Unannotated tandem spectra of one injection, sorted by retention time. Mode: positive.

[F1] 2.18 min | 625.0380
mass: 393.9696 455.9872 475.9932 477.9890 540.0052 558.0162 622.0289 623.0319
int: 26 22 25 48 123 40 999 193

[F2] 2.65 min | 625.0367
mass: 393.9705 455.9872 475.9926 477.9891 540.0056 558.0159 622.0288 623.0317
int: 26 24 25 44 117 35 999 186

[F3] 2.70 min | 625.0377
mass: 393.9693 455.9861 475.9931 477.9887 540.0057 558.0167 622.0286 623.0318
int: 26 21 22 41 116 35 999 187

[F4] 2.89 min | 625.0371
mass: 393.9693 455.9869 475.9922 477.9882 540.0056 558.0162 622.0287 623.0321
int: 27 21 23 45 110 35 999 180

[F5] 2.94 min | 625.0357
mass: 393.9693 455.9867 475.9915 477.9886 540.0059 558.0168 622.0283 623.0311
int: 25 21 24 42 108 34 999 188

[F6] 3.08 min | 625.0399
mass: 393.9694 455.9852 475.9930 477.9895 540.0057 558.0167 622.0286 623.0313
int: 24 20 25 44 114 39 999 183

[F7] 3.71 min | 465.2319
mass: 67.0524 81.0675 85.0284 87.0419 93.0690 97.0270 107.0865 109.0998 110.1021 115.0361 123.0776 133.0476 135.1160 145.0975 153.1250 154.1297 161.0447 177.1251 209.0803 267.1586 281.1365
int: 39 39 51 65 116 86 39 675 42 87 45 77 118 49 999 119 46 73 48 63 41

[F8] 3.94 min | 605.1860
mass: 103.0534 105.0688 131.0468 132.0524 133.0635 134.0669 137.0577 151.0374 152.0429 153.0498 161.0584 162.0635 163.0723 165.0524 167.0709 178.0589 187.0753 195.0668 196.0693 205.0845 209.0798 215.0679 307.0988 339.1218
int: 32 66 86 25 158 31 30 314 20 40 999 121 23 72 39 36 45 51 21 20 22 22 21 34

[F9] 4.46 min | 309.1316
mass: 92.0506 108.0433 123.0793 133.0997 137.0967 140.0457 156.0107 156.0750 165.0486 173.0579 218.0218 230.0745 234.1192 237.1116 307.1493
int: 109 238 106 55 59 49 297 999 46 45 134 53 54 46 73

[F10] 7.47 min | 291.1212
mass: 79.0547 83.0481 103.0522 105.0685 106.0698 115.0528 118.0396 119.0446 133.0630 134.0659 147.0433 151.0721 159.0761 161.0578 161.0939 162.0640 165.0559 176.0439 179.0673 189.0878 191.0678 192.0719 202.0958 209.0816
int: 28 591 77 129 21 38 188 40 999 133 52 25 23 138 29 24 20 86 23 21 347 28 21 32

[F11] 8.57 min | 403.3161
mass: 95.0499 97.0622 119.0876 121.0990 123.0392 123.0781 124.0423 137.0941 153.0877 171.1342 172.1419 183.0613 197.0771 233.1141 271.1173 329.1565 401.3008 403.3165
int: 52 72 49 68 185 82 51 62 68 199 54 82 107 59 79 52 95 999

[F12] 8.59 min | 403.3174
mass: 99.0427 113.0575 121.0609 123.0392 123.0777 137.0548 137.0947 139.0714 149.0233 165.0527 171.1367 179.1071 181.0846 197.0770 235.0930 237.1055 253.1020 271.1164 401.2988 403.3158
int: 57 111 55 195 72 129 57 74 57 70 215 51 63 84 105 57 65 56 110 999

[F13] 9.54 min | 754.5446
mass: 97.0636 123.0399 137.0554 137.0932 153.0499 165.0525 177.0864 179.1038 181.0806 184.0722 193.1198 195.0983 197.0765 209.0766 211.0928 223.0912 237.1067 253.1089 267.1181 293.1364 293.1729 307.1531 311.1457 323.1419 325.1587 341.1542 351.1773 355.1682 381.1899 397.1800 411.1976 441.2046 453.2060 500.3238 574.4833 754.5445
int: 6 23 13 6 6 6 12 8 14 8 7 6 11 18 13 14 15 7 9 7 6 8 8 13 7 6 8 8 6 9 11 7 6 7 10 999

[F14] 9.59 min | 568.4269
mass: 105.0678 107.0831 119.0837 121.0999 123.0399 131.0834 133.0992 135.1154 143.0836 145.0993 147.1151 157.0994 158.1051 159.1147 169.0990 171.1149 172.1220 173.1309 175.1457 181.0996 183.1146 185.1308 187.1469 191.1411 195.1154 197.1315 199.1468 209.1306 211.1470 223.1468 225.1607 235.1461 237.1602 338.2574 476.3645 568.4277
int: 276 315 715 331 208 332 692 248 291 999 385 606 262 599 345 489 241 466 396 194 353 392 207 198 248 561 249 419 407 214 204 195 214 407 215 341

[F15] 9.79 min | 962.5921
mass: 681.3457 682.3483 683.3621 684.3715 799.5352 800.5275 962.5911
int: 66 22 77 20 17 10 999

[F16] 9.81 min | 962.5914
mass: 123.0408 681.3494 682.3519 683.3610 684.3607 685.3687 799.5352 962.5908
int: 12 69 27 86 33 10 15 999

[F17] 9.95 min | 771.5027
mass: 123.0398 123.0776 137.0558 177.0871 179.0645 181.0820 193.0810 195.0975 197.0775 209.0771 211.0932 223.0945 237.1069 253.1019 267.1199 283.1154 311.1421 323.1450 337.1617 341.1536 369.1874 381.1871 385.1804 395.2045 397.1866 409.2164 413.1755 437.2133 443.2212 491.2608 492.2614 493.2787 494.2771 519.2910 521.3078 771.5026
int: 56 19 34 14 15 31 15 20 39 46 38 27 24 17 31 17 15 16 16 17 17 28 15 15 22 15 17 15 16 40 19 135 34 55 18 999

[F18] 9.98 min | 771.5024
mass: 109.1007 123.0405 137.0547 179.0668 181.0830 184.0716 195.0961 197.0774 207.0987 209.0770 221.1131 223.0922 237.1077 253.1023 255.1190 267.1205 271.1134 283.1135 311.1451 323.1417 335.2561 341.1578 381.1882 385.1824 411.2003 413.1770 425.2094 427.1904 439.2270 441.2050 491.2596 492.2646 493.2720 519.2912 521.3068 771.5025
int: 35 92 39 42 55 40 65 104 38 117 37 73 95 47 42 56 35 51 39 36 65 43 65 43 41 37 34 34 41 49 98 40 71 38 50 999

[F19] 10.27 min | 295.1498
mass: 97.0613 105.0667 107.0837 109.0633 109.1000 111.0417 111.0794 113.0571 119.0835 121.1001 123.0398 123.0797 123.1150 125.0973 133.1023 137.0592 137.0933 151.1097 173.1367 179.0657 179.0981 180.0676 193.1197 195.0969 207.0978 209.0755 215.1409 221.1120 223.0907 235.0926 235.1274 237.1072 238.1052 293.1346 293.1733 295.1498
int: 62 48 153 50 125 108 71 42 115 123 273 219 64 42 62 104 161 45 46 999 83 87 84 186 98 82 56 64 49 145 94 985 68 172 103 270

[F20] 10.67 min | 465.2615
mass: 106.0637 109.0995 123.0401 123.0788 134.0698 137.0931 139.0722 151.1094 151.1469 165.0883 177.0885 179.0656 181.0794 193.0812 195.0979 199.0746 207.0972 209.0795 210.1006 211.1078 212.1121 223.0921 237.1113 251.1251 254.1536 267.1192 277.1387 293.1339 295.1511 303.1461 407.1851 408.1930 409.1955 463.2614 463.3081 465.2616
int: 83 65 150 123 67 70 79 60 62 76 55 143 67 132 66 54 64 55 475 286 107 111 119 94 217 60 67 54 64 98 160 199 90 125 85 999

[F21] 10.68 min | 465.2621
mass: 97.0625 106.0631 113.0567 121.0617 123.0402 123.0779 123.1149 124.0837 134.0693 163.0712 177.0877 179.0662 193.0800 195.0970 198.0888 209.0778 210.0998 211.1084 212.1136 223.0950 224.1170 235.1281 237.1090 254.1526 255.1550 267.1192 303.1469 317.1609 393.1799 407.1839 408.1954 409.1934 422.2091 463.2689 463.2966 465.2639
int: 72 63 77 57 121 75 61 55 81 78 66 61 51 65 53 93 359 268 80 68 53 104 57 178 71 53 105 52 50 90 154 84 50 75 92 999

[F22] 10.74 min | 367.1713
mass: 109.0990 111.0428 111.0782 121.0598 121.1020 123.0400 123.0790 123.1152 124.0836 125.0187 137.0562 139.0760 159.1133 161.1286 165.0511 165.0872 177.0863 177.1227 179.0671 179.1057 181.0807 183.0612 191.0663 193.0831 195.0982 209.0767 223.0917 237.1075 251.1219 291.1552 295.1500 307.1525 309.1237 365.1545 365.1913 367.1671
int: 206 118 112 342 178 685 417 180 212 125 249 140 143 133 227 185 130 116 486 206 220 144 126 368 258 651 148 999 115 136 125 174 140 210 292 191

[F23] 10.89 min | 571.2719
mass: 97.0630 107.0844 109.0985 121.0612 123.0400 123.0786 137.0558 139.0725 179.0659 181.0831 183.0605 193.0825 195.0974 197.0756 209.0764 211.0920 221.1123 223.0931 235.0919 237.1088 251.1246 253.1021 255.1208 267.1168 295.1119 295.1483 297.1303 309.1293 309.1656 311.1451 323.1425 325.1629 327.1374 329.1559 569.2803 569.4813
int: 297 311 263 342 777 413 762 334 550 583 304 379 433 660 999 555 329 541 285 776 422 298 368 500 260 469 315 612 263 486 479 402 367 730 292 263

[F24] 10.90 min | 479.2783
mass: 91.0528 97.0632 106.0641 109.0634 109.1002 119.0581 123.0396 123.0790 123.1147 124.0843 137.0558 179.0650 180.0780 181.0847 193.0834 195.0984 209.1068 223.0924 224.1167 225.1233 226.1299 235.1289 237.1083 249.1079 251.1243 254.1529 302.1378 303.1462 316.1440 317.1524 334.1266 374.2220 421.2010 422.2079 423.2115 479.2794
int: 116 55 52 50 45 82 71 51 41 35 40 51 39 91 62 36 35 42 409 340 111 32 95 33 50 124 32 58 41 49 38 78 132 171 85 999

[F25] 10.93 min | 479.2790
mass: 91.0525 95.0854 106.0638 109.1002 115.0734 119.0584 123.0391 123.0780 124.0840 134.0700 179.0681 181.0853 193.0809 195.0947 198.0875 199.0933 207.0898 209.0975 210.1011 224.1167 225.1235 226.1308 237.1065 254.1535 255.1561 279.1168 295.1516 303.1488 317.1538 374.2214 375.2273 421.2015 422.2078 436.2256 477.2889 479.2793
int: 140 47 58 51 33 64 88 45 32 66 51 85 38 46 31 29 44 41 36 398 282 71 71 124 43 29 41 61 43 79 34 138 191 46 39 999

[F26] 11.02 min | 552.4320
mass: 93.0692 95.0850 105.0695 107.0843 109.0995 119.0839 121.0997 123.0395 123.0786 123.1145 133.1001 135.1140 137.0561 137.0941 145.0988 147.1150 157.0988 158.1065 159.1137 169.0977 171.1145 173.1294 175.1460 177.1606 183.1160 193.0833 197.0771 197.1309 209.1306 211.1456 223.1451 237.1099 311.1460 322.2617 550.6278 552.4301
int: 330 327 320 422 427 729 916 708 491 511 702 341 397 347 897 499 707 321 611 417 578 457 364 338 428 397 408 418 503 519 341 354 343 325 999 349

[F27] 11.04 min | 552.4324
mass: 107.0833 109.0996 119.0833 121.0995 123.0392 123.0785 123.1142 133.0989 135.1146 137.0547 137.1309 145.0989 147.1144 151.1469 157.0985 159.1137 169.0967 171.1153 173.1298 175.1454 183.1154 185.1312 193.0831 195.0986 195.1109 197.1301 209.0762 209.1289 211.1455 237.1083 251.1252 293.1373 295.1119 295.1505 460.3692 550.6276
int: 387 299 867 594 422 539 343 592 389 323 423 999 644 383 804 519 290 647 317 402 429 434 286 298 324 463 648 407 312 564 304 326 345 385 348 993

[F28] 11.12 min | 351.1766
mass: 97.0645 109.1002 111.0768 123.0402 123.0784 123.1153 135.0789 137.0927 149.1310 153.0872 163.0710 163.1079 179.0672 181.0841 191.0658 193.0831 195.0978 205.1172 209.0784 221.0768 223.0899 233.1117 235.0924 235.1299 236.0943 237.1084 263.1240 291.1196 291.1581 293.1335 293.1680 294.1383 349.1602 349.1933 349.2354 351.1749
int: 143 95 96 190 406 128 82 82 101 145 221 107 158 164 90 156 121 88 188 108 166 122 880 146 95 351 84 178 174 999 117 215 227 161 98 613

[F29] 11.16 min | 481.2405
mass: 91.0528 121.0609 123.0397 123.0809 125.0590 137.0562 139.0766 169.0850 177.0873 179.0655 181.0849 193.0800 195.0969 197.0789 209.0760 223.0929 224.1166 225.1230 226.1296 235.1292 237.1074 251.1237 254.1497 279.1159 283.1115 293.1339 295.1512 307.1476 349.1613 351.1763 374.2227 421.1999 422.2134 479.2289 479.2787 481.2457
int: 176 153 452 107 110 169 113 128 109 172 221 195 240 114 123 128 370 370 120 220 361 213 145 129 159 166 198 120 123 151 133 128 193 193 999 187

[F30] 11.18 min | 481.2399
mass: 91.0526 95.0842 97.0636 106.0629 109.0637 111.0781 113.0571 123.0394 123.0791 124.0829 137.0559 161.0906 163.0731 177.0853 179.0662 181.0839 191.0668 195.0976 209.0763 221.1129 223.0953 224.1161 225.1246 235.0908 235.1318 237.1079 251.1227 254.1517 277.1410 279.1189 295.1132 295.1514 309.1293 421.2090 479.2160 479.2795
int: 98 131 155 107 139 125 105 372 183 108 314 98 98 130 140 321 119 109 165 150 109 376 274 98 103 312 147 125 98 107 103 173 147 127 122 999

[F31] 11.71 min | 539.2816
mass: 99.0422 109.1003 121.0988 123.0407 123.0789 137.0564 137.0941 153.0502 177.0872 179.0649 179.1057 181.0815 193.0818 195.0974 209.0765 221.1136 223.0922 235.1274 237.1094 251.1233 265.1043 267.1222 281.2937 282.2779 283.1133 283.2801 284.2809 293.1328 295.1137 295.1504 299.3044 300.3085 309.1275 537.2605 537.5352 539.2878
int: 28 24 25 100 54 26 24 23 22 43 22 55 67 33 35 37 23 26 71 34 24 28 253 999 24 202 22 22 38 67 202 32 22 34 37 25

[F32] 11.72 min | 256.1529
mass: 79.0546 81.0689 91.0527 93.0697 95.0840 97.0626 98.0598 99.0416 105.0660 107.0825 109.0644 109.0980 111.0809 116.9688 119.0840 121.1002 122.0692 122.1002 123.0788 135.0804 135.1134 136.0849 136.1105 137.0942 138.0975 139.0736 139.1110 151.1103 154.1207 161.1296 177.0874 179.1063 191.1033 201.0874 238.1434 256.1512
int: 33 117 31 45 168 67 70 38 60 70 38 177 63 35 34 78 89 43 181 49 34 33 31 999 35 200 38 35 46 45 34 220 43 49 59 71

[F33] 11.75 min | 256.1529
mass: 93.0691 95.0468 95.0836 97.0628 98.0592 99.0420 100.0733 105.0671 107.0823 109.0624 109.0993 110.1005 111.0456 111.0802 119.0825 121.0633 121.0977 122.0717 123.0792 133.0985 135.0787 135.1143 137.0938 138.0970 139.0737 139.1126 149.0928 151.1118 161.0939 164.1032 173.0920 179.1052 180.1018 191.1012 197.1152 256.1527
int: 52 50 158 89 81 109 62 42 49 46 253 35 42 67 60 81 58 77 216 44 31 49 999 97 303 40 82 58 55 33 40 189 60 32 46 44

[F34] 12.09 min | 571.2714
mass: 97.0652 121.0606 123.0396 137.0558 138.0614 139.0698 165.0497 177.0855 179.0669 181.0818 193.0801 195.0978 197.0761 209.0763 211.0922 223.0934 235.1286 237.1086 249.1054 251.1241 253.1072 255.1215 265.1003 267.1179 269.1326 271.1143 283.1138 295.1107 295.1509 297.1315 311.1447 313.1581 323.1473 327.1382 329.1556 569.2911
int: 144 242 999 395 122 183 201 159 199 522 204 370 412 261 286 251 208 569 123 241 155 308 179 275 151 118 183 167 333 138 245 164 164 191 448 242

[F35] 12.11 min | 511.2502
mass: 97.0635 123.0400 137.0566 163.0699 177.0858 179.0663 179.1030 181.0831 191.0667 193.0822 195.0978 197.0771 205.0847 209.0763 219.0950 223.0912 235.1298 237.1082 239.0865 249.1060 251.0882 251.1243 253.1050 253.1368 263.1231 265.1033 267.1176 277.1398 281.1349 295.1160 295.1504 309.1301 311.1489 325.1564 509.2567 511.2490
int: 214 999 350 264 162 193 183 340 246 675 297 393 204 759 154 356 363 485 243 157 180 347 195 212 195 263 631 182 256 249 248 273 168 173 307 318

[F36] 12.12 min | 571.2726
mass: 121.0611 123.0404 123.0802 137.0559 163.0709 165.0508 179.0654 179.1033 181.0813 183.0607 193.0825 195.0966 197.0760 209.0760 221.1156 223.0941 235.1311 237.1069 251.1241 253.1006 255.1139 267.1158 269.1334 271.1131 279.1220 281.1333 283.1109 293.1340 295.1132 295.1501 309.1641 311.1441 323.1448 325.1620 329.1542 569.2950
int: 346 999 216 493 192 253 220 209 456 260 263 339 518 712 247 215 252 593 424 245 230 368 208 210 197 215 238 231 306 415 294 532 271 263 496 242

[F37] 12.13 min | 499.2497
mass: 121.0615 123.0397 135.0790 137.0561 163.0707 165.0489 177.0861 179.0682 181.0815 193.0818 195.0983 197.0770 209.0767 211.0909 221.1138 223.0927 235.1273 237.1079 238.1135 239.0902 251.1223 253.1041 253.1360 255.1179 265.1019 267.1176 277.1402 279.1178 295.1497 309.1649 311.1445 325.1606 369.1846 497.2337 497.2695 499.2481
int: 253 999 118 460 238 124 201 310 395 412 393 378 379 173 149 369 347 611 131 130 166 303 131 189 137 175 121 123 308 237 115 114 132 198 166 228

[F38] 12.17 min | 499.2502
mass: 121.0994 123.0399 123.0776 137.0562 163.0718 165.0496 177.0887 179.0657 179.1033 181.0816 183.0589 193.0822 195.0978 197.0760 209.0755 211.0927 221.1138 223.0923 235.1279 237.1088 239.0893 251.0889 251.1239 253.1024 255.1194 267.1205 271.1135 283.1132 295.1495 309.1262 309.1657 339.1415 369.1858 497.2413 497.2737 499.2487
int: 148 999 169 399 395 151 257 503 145 492 145 440 461 445 580 169 257 502 342 821 162 167 314 307 197 332 174 272 345 143 207 141 148 240 237 308

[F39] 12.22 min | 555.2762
mass: 123.0396 137.0556 163.0712 165.0502 177.0854 179.0670 181.0817 193.0822 195.0960 196.1009 197.0760 209.0761 211.0931 223.0913 235.1273 237.1074 251.0884 251.1234 253.1031 265.1024 267.1196 279.1173 293.1360 295.1163 295.1487 307.1479 309.1319 309.1628 311.1439 313.1595 325.1610 337.1628 351.1782 425.2139 553.2917 555.2800
int: 999 443 307 233 287 377 687 306 503 208 396 589 179 361 211 736 183 332 272 193 344 284 237 550 629 201 369 174 469 194 169 207 176 201 310 203

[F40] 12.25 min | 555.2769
mass: 121.0610 123.0404 137.0548 163.0717 164.0787 177.0883 179.0656 179.1029 181.0818 193.0814 195.0977 197.0753 209.0767 221.1127 223.0908 235.1280 237.1077 251.0872 251.1231 253.1053 253.1394 255.1169 267.1191 279.1194 281.1344 293.1373 295.1136 295.1479 307.1510 309.1313 311.1466 323.1415 325.1581 327.1404 553.2907 555.2817
int: 335 999 446 223 231 332 307 245 632 437 479 505 596 220 378 226 734 179 325 206 165 244 287 197 200 201 343 522 269 212 439 178 176 166 284 219

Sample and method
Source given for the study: food metagenome
Instrument: maXis
Sample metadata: method: C18 reverse phase UHPLC, ESI positive, Bruker maXis impact HD; material: not entered
Project: GFOP - Food - Beverage - Data set 1
Tags: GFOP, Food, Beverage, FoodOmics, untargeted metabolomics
